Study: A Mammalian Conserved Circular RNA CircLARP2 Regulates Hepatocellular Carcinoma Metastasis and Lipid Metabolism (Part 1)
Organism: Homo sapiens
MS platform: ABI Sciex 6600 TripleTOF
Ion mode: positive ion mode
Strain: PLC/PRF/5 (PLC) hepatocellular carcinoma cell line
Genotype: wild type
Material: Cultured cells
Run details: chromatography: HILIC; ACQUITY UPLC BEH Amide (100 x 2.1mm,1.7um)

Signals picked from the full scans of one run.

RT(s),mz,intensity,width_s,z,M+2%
473,311.257,2.5e6,21,-,-
473,573.486,2.2e6,8,1,-
474,834.592,5.0e6,7,1,-
474,492.476,4.0e6,8,1,-
474,750.540,3.7e6,7,1,-
474,816.582,3.0e6,7,-,-
474,775.595,2.7e6,8,-,-
474,541.565,2.4e6,8,1,-
474,614.499,1.9e6,5,1,-
475,641.413,2.9e6,8,1,-
476,768.474,1.1e7,7,1,-
476,856.574,5.6e6,9,1,-
476,690.505,5.2e6,9,-,-
476,1377.985,5.2e6,7,1,-
476,830.444,2.7e6,8,-,-
476,1235.721,1.8e6,8,-,-
477,716.461,9.9e6,8,1,16
477,1356.003,4.9e6,6,1,36
477,762.457,3.0e6,8,-,-
478,750.562,4.3e6,9,1,-
478,931.528,1.9e6,6,-,-
479,766.535,1.0e7,8,1,18
479,649.518,9.6e6,8,-,-
479,909.547,2.4e6,8,-,-
479,894.521,1.9e6,8,-,-
480,826.534,1.7e7,8,1,17
480,1379.058,4.8e6,6,1,27
480,824.578,4.4e6,6,1,-
480,1401.037,4.0e6,6,-,-
480,1482.049,1.8e6,7,1,-
481,854.567,1.2e7,7,1,-
481,739.512,1.2e7,7,1,16
481,791.526,4.8e6,7,-,-
481,785.508,3.9e6,8,1,-
481,1074.315,2.8e6,4,-,-
481,1527.086,2.7e6,6,1,65
481,842.507,2.7e6,8,1,-
481,926.574,1.8e6,8,1,-
481,788.517,1.7e6,7,1,-
482,748.547,9.3e6,8,1,-
